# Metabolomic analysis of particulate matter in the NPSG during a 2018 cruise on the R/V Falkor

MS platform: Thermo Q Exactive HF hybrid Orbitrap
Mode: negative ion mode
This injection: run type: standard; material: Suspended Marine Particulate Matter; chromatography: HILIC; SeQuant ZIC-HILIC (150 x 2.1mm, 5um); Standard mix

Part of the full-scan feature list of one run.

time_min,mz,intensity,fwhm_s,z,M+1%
9.51,224.812,2.9e6,10,1,23
9.51,98.966,2.8e6,44,-,-
9.51,222.815,1.5e6,12,1,26
9.51,228.806,1.0e6,11,-,-
9.57,92.959,2.2e6,53,-,-
9.61,106.040,5.0e6,8,-,-
9.69,168.836,9.9e5,13,-,-
9.70,170.833,1.8e6,12,-,-
9.72,90.970,1.9e6,8,-,-
9.76,132.983,2.1e6,8,-,-
9.79,344.040,2.9e6,14,1,13
9.79,90.970,2.3e6,16,-,-
9.79,107.035,2.0e6,4,-,-
9.82,117.018,2.2e6,14,1,5
9.84,239.115,1.7e6,13,1,14
9.85,103.039,6.8e6,12,1,4
9.85,203.056,1.1e6,11,1,7
9.88,106.040,8.1e6,11,-,-
9.88,132.056,1.8e6,4,-,-
9.88,83.024,1.8e6,6,-,-
9.88,91.029,1.3e6,4,-,-
9.88,145.051,1.0e6,4,-,-
9.97,94.979,2.1e6,20,-,-
9.97,61.001,1.1e6,49,-,-
10.02,94.979,2.4e6,114,-,-
10.11,106.040,4.7e6,8,-,-
10.11,132.056,1.1e6,8,-,-
10.15,107.035,1.7e6,8,-,-
10.24,205.071,1.3e6,80,1,11
10.27,60.983,1.0e6,10,-,-
10.32,132.983,2.8e6,51,-,-
10.32,83.024,1.8e6,4,-,-
10.32,91.029,1.2e6,4,-,-
10.32,132.056,1.1e6,9,-,-
10.38,124.006,7.2e6,13,1,3
10.42,60.983,1.1e6,17,-,-
10.47,106.040,8.9e6,7,1,5
10.47,109.040,2.6e6,6,1,4
10.47,107.035,2.5e6,8,-,-
10.47,83.024,2.2e6,7,-,-
10.47,91.029,1.4e6,6,-,-
10.47,145.051,1.2e6,7,-,-
10.50,90.970,2.7e6,32,-,-
10.61,187.061,1.0e6,17,1,13
10.67,145.061,1.2e6,12,-,-
10.69,107.035,1.8e6,12,-,-
10.72,267.072,3.8e6,11,1,11
10.72,165.019,3.5e6,13,1,9
10.72,353.150,1.7e6,14,-,-
10.72,121.028,1.3e6,13,1,11
10.73,195.051,2.1e6,13,1,8
10.75,60.983,1.0e6,11,-,-
10.82,90.970,2.7e6,20,-,-
10.85,132.983,2.8e6,45,-,-
10.93,60.983,1.0e6,6,-,-
10.94,107.035,2.4e6,6,-,-
10.94,132.056,1.4e6,7,-,-
10.96,106.040,7.9e6,6,-,-
10.96,83.024,2.4e6,4,-,-
10.96,109.040,1.8e6,6,-,-
10.96,91.029,1.3e6,6,-,-
10.96,145.051,1.1e6,9,-,-
10.96,65.013,1.0e6,6,-,-
11.03,60.983,1.0e6,19,-,-
11.16,225.099,1.8e6,12,1,11
11.16,346.056,1.2e6,16,-,-
11.23,74.993,9.7e6,249,-,-
11.23,106.040,5.1e6,7,1,5
11.23,107.035,1.6e6,7,-,-
11.23,109.040,1.2e6,6,-,-
11.23,132.056,1.1e6,7,-,-
11.23,83.024,1.1e6,4,-,-
11.25,76.990,1.6e6,218,-,-
11.28,138.022,3.3e6,13,1,4
11.31,75.993,1.3e6,249,-,-
11.38,101.023,2.4e6,116,-,-
11.40,107.035,1.4e6,4,-,-
11.46,146.045,4.0e6,11,1,7
11.46,60.983,1.1e6,24,-,-
11.50,135.944,1.3e6,115,-,-
11.52,62.996,6.3e6,141,-,-
11.57,317.055,2.4e6,13,1,10
11.60,132.983,2.7e6,21,-,-
11.63,353.150,1.6e6,12,-,-
11.64,341.109,2.2e6,14,1,16
11.70,90.970,3.2e6,177,-,-
11.73,135.944,1.2e6,12,-,-
11.73,60.983,1.2e6,16,-,-
11.76,132.983,2.5e6,4,-,-
11.78,106.040,4.0e6,5,1,5
11.78,83.024,1.3e6,4,-,-
11.78,109.040,1.2e6,5,-,-
11.78,107.035,1.1e6,6,-,-
11.85,132.983,2.6e6,9,-,-
11.88,135.944,1.2e6,41,-,-
11.97,107.035,1.6e6,10,-,-
12.08,99.008,1.4e6,11,-,-
12.10,117.018,6.2e7,11,1,4
12.10,73.028,6.1e6,11,1,4
12.10,121.043,2.2e6,11,-,-
12.16,167.997,1.4e6,13,-,-
12.16,60.983,1.1e6,34,-,-
12.17,606.075,1.6e6,11,1,25
12.22,106.040,6.2e6,6,-,-
12.22,107.035,1.9e6,7,-,-
12.22,83.024,1.8e6,5,-,-
12.22,109.040,1.8e6,6,-,-
12.30,132.983,2.6e6,24,-,-
12.36,132.983,2.3e6,23,-,-
12.48,60.983,1.0e6,6,-,-
12.57,106.040,5.5e6,18,-,-
12.57,109.040,1.6e6,5,-,-
12.57,107.035,1.5e6,24,-,-
12.57,83.024,1.5e6,13,-,-
12.59,60.983,1.0e6,12,-,-
12.66,221.060,1.1e6,12,-,-
12.75,60.983,1.0e6,5,-,-
12.77,305.088,1.8e6,10,1,11
12.95,132.983,2.4e6,34,-,-
12.95,60.983,1.2e6,7,-,-
13.12,565.048,1.6e6,12,-,-
13.25,106.040,6.8e6,7,1,5
13.25,107.035,2.2e6,4,-,-
13.25,109.040,1.8e6,6,-,-
13.25,83.024,1.8e6,6,-,-
13.25,132.056,1.2e6,10,-,-
13.25,145.051,1.1e6,4,-,-
13.25,91.029,1.1e6,9,-,-
13.36,101.023,1.8e6,27,-,-
13.39,76.990,1.3e6,31,-,-
13.42,186.947,7.8e6,14,-,-
13.44,150.970,2.7e6,14,1,5
13.44,188.944,2.6e6,14,-,-
13.50,132.983,2.1e6,4,-,-
13.54,132.983,2.1e6,6,-,-
13.56,60.983,9.9e5,12,-,-
13.68,60.983,1.1e6,8,-,-
13.71,106.040,1.1e7,5,1,6
13.71,107.035,3.9e6,4,-,-
13.71,109.040,3.2e6,5,1,5
13.71,83.024,2.7e6,5,-,-
13.71,132.056,2.1e6,5,-,-
13.71,91.029,1.7e6,5,-,-
13.71,145.051,1.6e6,4,-,-
13.71,65.013,1.3e6,4,-,-
13.71,136.051,1.1e6,4,-,-
13.71,148.051,1.1e6,5,-,-
13.71,92.024,1.0e6,5,-,-
13.71,68.013,1.0e6,9,-,-
13.71,163.062,1.0e6,4,-,-
13.71,122.035,9.9e5,4,-,-
13.85,61.001,1.3e6,43,-,-
13.86,137.940,1.5e6,30,-,-
13.88,216.897,9.6e6,21,1,14
13.88,138.970,5.0e6,8,-,-
13.88,232.874,1.4e6,22,-,-
13.89,94.980,3.8e6,11,-,-
13.89,140.976,1.2e6,8,-,-
13.89,65.013,1.2e6,4,-,-
13.89,532.769,1.2e6,11,1,31
13.91,194.927,1.5e8,15,1,0
13.91,314.865,2.5e7,13,1,15
13.91,79.956,4.4e6,15,-,-
13.91,330.842,3.7e6,13,-,-
13.91,176.916,1.5e6,15,-,-
13.91,412.832,1.1e6,12,-,-
13.92,96.959,9.0e8,17,1,0
13.92,216.909,3.2e6,20,-,-
13.94,60.992,6.2e8,715,1,0
13.94,97.958,7.0e6,17,-,-
13.97,195.926,2.1e6,15,-,-
13.97,60.008,1.5e6,258,-,-
13.98,83.024,1.5e6,8,-,-
13.98,96.976,1.3e6,15,-,-
14.04,107.035,1.7e6,8,-,-
14.04,138.937,1.4e6,32,-,-
14.06,60.983,1.1e6,14,-,-
14.09,152.917,1.9e6,32,-,-
14.12,118.941,2.4e6,28,-,-
14.15,136.939,1.1e7,33,-,-
14.19,106.040,7.8e6,4,-,-
14.19,107.035,2.4e6,5,-,-
14.19,109.040,2.4e6,5,-,-
14.19,83.024,2.0e6,6,-,-
14.19,132.056,1.4e6,6,-,-
14.19,145.051,1.1e6,4,-,-
14.21,61.995,9.1e6,715,-,-
14.21,61.017,1.0e6,6,-,-
14.25,61.017,1.0e6,5,-,-
14.42,90.970,2.7e6,57,-,-
14.44,101.023,2.0e6,77,-,-
14.45,60.983,1.0e6,27,-,-
14.53,166.965,1.0e6,12,-,-
14.61,132.983,1.8e6,20,-,-
14.62,74.993,7.7e6,420,-,-
14.65,109.040,2.4e6,21,1,5
14.65,91.029,1.1e6,28,-,-
14.67,76.990,1.3e6,420,-,-
14.79,106.040,9.8e6,8,-,-
14.79,107.035,3.9e6,4,-,-
14.79,132.056,2.2e6,5,-,-
14.79,145.051,1.7e6,6,-,-
14.79,120.056,1.2e6,4,-,-
14.79,163.062,1.0e6,7,-,-
14.94,106.040,1.1e7,4,1,5
14.94,107.035,3.2e6,4,-,-
14.94,83.024,2.9e6,13,-,-
14.94,109.040,2.7e6,14,-,-
14.94,91.029,1.8e6,19,-,-
14.94,65.013,1.5e6,4,-,-
14.94,145.051,1.5e6,21,-,-
14.94,68.013,1.3e6,13,-,-
14.94,148.051,1.1e6,19,-,-
14.94,92.024,1.1e6,4,-,-
14.94,136.051,1.1e6,4,-,-
14.94,66.009,1.0e6,4,-,-
15.05,132.056,1.9e6,15,-,-
15.09,60.983,1.1e6,17,-,-
15.23,101.023,1.6e6,21,-,-
15.26,61.001,1.1e6,138,-,-
15.29,90.970,3.0e6,27,-,-
15.38,132.983,2.1e6,64,-,-
15.49,75.993,1.1e6,416,-,-
15.52,60.983,1.0e6,9,-,-
15.61,96.959,2.0e6,5,-,-
15.79,83.024,1.9e6,9,-,-
15.79,109.040,1.9e6,9,-,-
15.81,60.983,1.0e6,12,-,-
15.86,90.970,2.6e6,28,-,-
15.89,96.959,3.6e6,5,-,-
15.92,101.023,1.5e6,42,-,-
16.04,60.983,1.1e6,9,-,-
16.08,109.040,2.2e6,7,-,-
16.10,106.040,6.6e6,5,1,5
16.10,107.035,2.1e6,6,1,7
16.10,96.959,1.7e6,4,-,-
16.22,90.970,2.6e6,23,-,-
16.22,132.983,2.0e6,54,-,-
16.28,96.959,1.2e6,4,-,-
16.37,90.970,2.5e6,64,-,-
16.37,60.983,1.1e6,8,-,-
16.62,109.040,2.2e6,15,-,-
16.62,83.024,2.2e6,4,-,-
16.62,68.013,1.2e6,4,-,-
16.66,132.056,1.4e6,12,-,-
16.85,132.983,1.8e6,30,-,-
16.86,96.959,3.2e6,4,-,-
16.89,145.051,1.3e6,10,-,-
16.97,60.983,1.0e6,12,-,-
17.15,61.001,1.1e6,22,-,-
17.32,68.013,1.1e6,15,-,-
17.34,107.035,3.2e6,14,-,-
17.34,132.056,1.7e6,17,1,9
17.41,101.023,1.4e6,138,-,-
17.46,106.040,8.9e6,18,1,5
17.46,109.040,3.2e6,18,-,-
17.46,83.024,2.4e6,16,-,-
17.46,145.051,1.5e6,14,-,-
17.46,91.029,1.5e6,20,-,-
17.46,148.051,1.2e6,14,-,-
17.46,136.051,1.2e6,14,-,-
17.46,134.035,9.9e5,6,-,-
17.54,90.970,2.6e6,45,-,-
17.54,60.983,1.1e6,14,-,-
17.60,61.001,1.1e6,31,-,-
17.61,132.983,2.0e6,20,-,-
17.63,109.040,2.8e6,5,-,-
17.63,68.013,1.1e6,5,-,-
17.80,107.035,2.9e6,20,-,-
17.80,109.040,2.7e6,14,1,6
17.80,68.013,1.3e6,7,-,-
17.80,148.051,1.1e6,19,-,-
17.89,132.983,1.7e6,8,-,-
17.95,60.983,1.0e6,18,-,-
18.10,61.001,1.1e6,20,-,-
18.18,132.983,1.6e6,9,-,-
18.27,90.970,2.4e6,33,-,-
18.41,68.013,1.5e6,5,-,-
18.41,65.013,1.2e6,4,-,-
18.41,92.024,1.1e6,5,-,-
18.42,132.983,1.6e6,12,-,-
18.55,132.983,1.6e6,9,-,-
18.77,109.040,3.2e6,9,-,-
18.77,90.970,2.4e6,7,-,-
18.81,60.983,9.9e5,16,-,-
18.85,61.001,9.9e5,21,-,-
18.96,132.983,1.7e6,32,-,-
18.97,60.983,1.1e6,5,-,-
19.04,65.013,1.3e6,9,-,-
19.14,90.970,2.3e6,20,-,-
19.17,109.040,3.5e6,16,1,6
19.17,83.024,3.5e6,7,-,-
19.17,68.013,1.6e6,8,-,-
19.17,145.051,1.6e6,26,1,8
19.17,65.013,1.5e6,6,-,-
19.17,148.051,1.4e6,6,-,-
19.17,136.051,1.3e6,6,-,-
19.17,122.035,1.3e6,6,-,-
19.17,134.035,1.2e6,6,-,-
19.17,120.056,1.1e6,6,-,-
19.17,82.029,1.0e6,8,-,-
19.22,132.983,1.6e6,6,-,-
19.27,60.983,1.0e6,22,-,-
19.48,90.970,2.4e6,28,-,-
19.51,60.983,1.0e6,7,-,-
19.53,65.013,1.0e6,5,-,-
19.63,109.040,3.2e6,40,-,-
19.68,90.970,2.3e6,5,-,-
19.70,60.983,1.1e6,9,-,-
19.76,132.056,2.0e6,11,1,7
19.76,131.035,1.0e6,7,-,-
19.76,121.051,1.0e6,10,-,-
19.79,101.023,1.2e6,79,-,-
19.82,90.970,2.5e6,9,-,-
19.97,90.970,2.3e6,8,-,-
20.03,90.970,2.3e6,23,-,-
20.05,101.023,1.2e6,27,-,-
20.09,100.985,1.0e6,69,-,-
20.12,83.024,3.6e6,18,-,-
20.12,68.013,1.7e6,9,-,-
20.12,65.013,1.1e6,7,-,-
20.12,122.035,1.1e6,20,-,-
20.15,109.040,3.5e6,11,-,-
20.23,60.983,1.0e6,6,-,-
20.43,135.944,1.0e6,160,-,-
20.45,132.983,1.5e6,79,-,-
20.45,60.983,1.1e6,15,-,-
20.54,90.970,2.4e6,16,-,-
20.62,61.001,1.1e6,49,-,-
20.65,60.983,1.1e6,6,-,-
20.69,90.970,2.4e6,5,-,-
20.83,132.983,1.3e6,19,-,-
20.88,90.970,2.1e6,19,-,-
20.92,65.013,1.0e6,5,-,-
21.11,140.965,3.1e6,12,1,12
21.14,180.957,4.9e6,15,-,-
21.17,109.040,3.5e6,21,1,6
21.18,107.035,3.6e6,9,1,4
21.18,65.013,1.1e6,6,-,-
21.20,312.902,2.8e6,24,-,-
21.20,378.874,1.1e6,22,-,-
21.21,246.930,4.9e6,21,-,-
21.21,286.923,1.8e6,25,1,16
21.24,352.895,2.4e6,24,1,17
21.27,109.040,2.4e6,6,-,-
21.30,356.885,3.9e6,21,-,-
21.30,336.889,3.3e6,21,2,24
21.30,389.871,3.3e6,20,2,24
21.30,60.983,1.1e6,18,-,-
21.30,524.831,1.1e6,21,1,17
21.36,250.921,2.0e6,22,2,20
21.37,228.932,1.3e8,20,1,2
21.37,294.904,9.3e7,20,1,3
21.37,188.939,5.7e7,21,-,-
21.37,122.966,4.5e7,23,1,1
21.37,303.903,3.5e6,22,-,-
21.37,515.832,2.4e6,18,1,24
21.37,418.867,2.2e6,25,-,-
21.37,613.299,1.9e6,12,-,-
21.37,283.906,1.7e6,23,-,-
21.37,507.836,1.6e6,16,-,-
21.37,674.777,1.3e6,14,-,-
21.37,61.001,1.1e6,32,-,-
21.39,409.867,3.8e6,20,-,-
21.39,442.851,1.6e6,20,-,-
21.42,206.950,8.5e6,20,1,4
21.42,140.977,8.2e6,20,-,-
21.42,401.370,4.9e6,15,1,6
21.42,495.836,2.8e6,19,1,21
21.42,601.802,2.4e6,16,1,17
21.42,145.983,2.0e6,22,-,-
21.42,230.936,1.9e6,20,-,-
21.42,560.317,1.6e6,12,-,-
21.43,400.868,1.2e8,17,1,5
21.43,162.959,1.0e8,21,1,1
21.43,347.886,4.5e7,17,1,5
21.43,367.882,4.4e7,16,1,5
21.43,440.861,3.9e7,17,1,5
21.43,268.925,3.1e7,19,-,-
21.43,506.833,2.5e7,17,-,-
21.43,824.726,1.4e7,15,-,-
21.43,312.915,8.9e6,18,1,5
21.43,184.967,7.6e6,21,-,-
21.43,80.011,5.8e6,22,-,-
21.43,771.744,4.2e6,11,-,-
21.43,654.787,4.0e6,14,1,13
21.43,202.952,3.4e6,20,-,-
21.43,548.817,2.1e6,16,2,37
21.43,760.750,1.4e6,11,-,-
21.43,633.295,1.3e6,11,-,-
21.43,590.816,1.0e6,14,-,-
21.45,665.780,9.4e6,12,1,9
21.45,632.793,8.4e6,11,-,-
21.45,348.388,3.8e6,16,2,65
21.45,526.829,3.6e6,15,1,11
21.45,791.740,3.6e6,11,-,-
21.45,60.008,1.9e6,19,-,-
21.45,844.723,1.7e6,12,1,26
21.46,685.776,7.7e6,11,1,10
21.46,579.811,7.6e6,14,1,10
